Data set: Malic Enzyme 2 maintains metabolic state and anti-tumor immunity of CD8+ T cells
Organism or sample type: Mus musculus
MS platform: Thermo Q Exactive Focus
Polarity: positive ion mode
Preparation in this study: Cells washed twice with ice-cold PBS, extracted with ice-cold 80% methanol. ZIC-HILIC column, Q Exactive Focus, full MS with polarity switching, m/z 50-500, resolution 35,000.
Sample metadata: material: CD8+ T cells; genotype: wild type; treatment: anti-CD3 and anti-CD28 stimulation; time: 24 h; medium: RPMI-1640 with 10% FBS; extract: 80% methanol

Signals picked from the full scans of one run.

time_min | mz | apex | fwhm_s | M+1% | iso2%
12.05 | 123.085 | 1.8e6 | 5 | - | -
12.05 | 122.084 | 3.7e5 | 5 | - | -
12.05 | 846.293 | 1.9e5 | 7 | - | -
12.08 | 241.155 | 1.8e6 | 13 | 15 | -
12.08 | 206.072 | 5.2e5 | 19 | - | -
12.08 | 228.098 | 1.8e5 | 5 | - | -
12.11 | 144.063 | 1.7e6 | 4 | - | -
12.11 | 242.953 | 1.4e5 | 25 | - | -
12.13 | 141.113 | 9.1e5 | 29 | 10 | -
12.13 | 263.061 | 3.6e5 | 46 | - | -
12.13 | 203.046 | 1.7e5 | 23 | - | -
12.14 | 122.099 | 3.4e5 | 4 | - | -
12.14 | 358.368 | 1.8e5 | 109 | - | -
12.14 | 245.006 | 1.8e5 | 17 | - | -
12.14 | 122.071 | 1.2e5 | 9 | - | -
12.16 | 220.049 | 1.6e6 | 10 | 8 | -
12.16 | 242.031 | 7.6e5 | 11 | - | -
12.16 | 204.072 | 5.6e5 | 9 | - | -
12.16 | 227.050 | 2.9e5 | 23 | - | -
12.16 | 122.061 | 2.5e5 | 4 | - | -
12.16 | 302.052 | 2.0e5 | 7 | - | -
12.16 | 201.055 | 1.8e5 | 11 | - | -
12.16 | 261.076 | 1.8e5 | 8 | - | -
12.17 | 203.056 | 5.4e5 | 5 | - | -
12.17 | 251.141 | 4.8e5 | 7 | 14 | -
12.17 | 225.029 | 3.2e5 | 9 | - | -
12.17 | 200.020 | 3.1e5 | 11 | - | -
12.17 | 303.084 | 2.7e5 | 7 | - | -
12.17 | 74.060 | 2.7e5 | 15 | - | -
12.17 | 226.054 | 2.5e5 | 12 | - | -
12.17 | 287.106 | 1.9e5 | 6 | - | -
12.17 | 344.098 | 1.9e5 | 6 | - | -
12.17 | 264.013 | 1.6e5 | 15 | - | -
12.17 | 319.895 | 1.6e5 | 25 | - | -
12.17 | 90.526 | 1.6e5 | 15 | - | -
12.17 | 135.003 | 1.5e5 | 28 | - | -
12.17 | 250.144 | 1.4e5 | 7 | - | -
12.17 | 362.073 | 1.3e5 | 13 | - | -
12.19 | 281.102 | 8.9e5 | 7 | 9 | -
12.19 | 265.124 | 4.6e5 | 6 | - | -
12.19 | 273.123 | 3.8e5 | 7 | - | -
12.19 | 324.126 | 2.8e5 | 8 | - | -
12.19 | 341.123 | 2.2e5 | 6 | - | -
12.19 | 385.131 | 1.8e5 | 5 | - | -
12.19 | 217.104 | 1.7e5 | 43 | - | -
12.19 | 166.045 | 1.7e5 | 7 | - | -
12.19 | 400.112 | 1.5e5 | 8 | - | -
12.19 | 187.108 | 1.4e5 | 12 | - | -
12.19 | 227.028 | 1.2e5 | 13 | - | -
12.19 | 240.013 | 1.2e5 | 10 | - | -
12.19 | 340.882 | 1.2e5 | 15 | - | -
12.20 | 128.954 | 1.5e6 | 6 | - | -
12.20 | 86.060 | 4.8e5 | 33 | - | -
12.20 | 332.112 | 2.6e5 | 10 | - | -
12.20 | 165.013 | 2.4e5 | 15 | - | -
12.20 | 238.060 | 1.6e5 | 6 | - | -
12.22 | 193.118 | 1.4e6 | 12 | - | -
12.22 | 123.078 | 5.6e5 | 9 | - | -
12.23 | 225.034 | 6.0e5 | 36 | - | -
12.23 | 264.087 | 2.3e5 | 20 | - | -
12.23 | 288.030 | 1.4e5 | 24 | - | -
12.23 | 327.008 | 1.2e5 | 22 | - | -
12.25 | 70.065 | 1.5e6 | 5 | - | -
12.25 | 171.149 | 9.9e5 | 12 | - | -
12.25 | 231.145 | 2.2e5 | 8 | - | -
12.25 | 404.236 | 1.2e5 | 101 | - | -
12.26 | 244.079 | 7.3e5 | 35 | - | -
12.26 | 174.124 | 3.7e5 | 11 | - | -
12.26 | 242.105 | 2.6e5 | 20 | - | -
12.28 | 399.081 | 1.4e5 | 36 | - | -
12.28 | 265.999 | 1.3e5 | 16 | - | -
12.28 | 215.139 | 1.1e5 | 28 | - | -
12.30 | 158.012 | 1.9e6 | 13 | - | -
12.30 | 149.023 | 7.2e5 | 158 | - | -
12.30 | 405.098 | 2.2e5 | 16 | - | -
12.31 | 203.046 | 2.2e5 | 15 | - | -
12.31 | 305.991 | 1.7e5 | 13 | - | -
12.31 | 350.976 | 1.2e5 | 16 | - | -
12.31 | 245.012 | 1.2e5 | 12 | - | -
12.33 | 219.026 | 1.2e6 | 43 | - | -
12.33 | 138.053 | 6.1e5 | 9 | - | -
12.33 | 198.097 | 2.3e5 | 36 | - | -
12.33 | 263.074 | 2.0e5 | 22 | - | -
12.33 | 203.048 | 2.0e5 | 13 | - | -
12.33 | 200.027 | 1.7e5 | 14 | - | -
12.33 | 285.005 | 1.3e5 | 14 | - | -
12.33 | 385.121 | 1.2e5 | 36 | - | -
12.33 | 116.088 | 1.1e5 | 13 | - | -
12.34 | 160.034 | 9.8e5 | 9 | 7 | -
12.34 | 359.124 | 5.9e5 | 24 | - | -
12.34 | 219.019 | 2.8e5 | 15 | - | -
12.34 | 288.087 | 2.1e5 | 52 | - | -
12.34 | 217.107 | 1.9e5 | 114 | - | -
12.34 | 392.313 | 1.4e5 | 33 | - | -
12.34 | 340.098 | 1.4e5 | 9 | - | -
12.34 | 371.963 | 1.1e5 | 11 | - | -
12.36 | 171.149 | 1.0e6 | 10 | - | -
12.36 | 186.058 | 2.6e5 | 123 | - | -
12.36 | 214.039 | 2.5e5 | 12 | - | -
12.36 | 338.163 | 2.2e5 | 135 | - | -
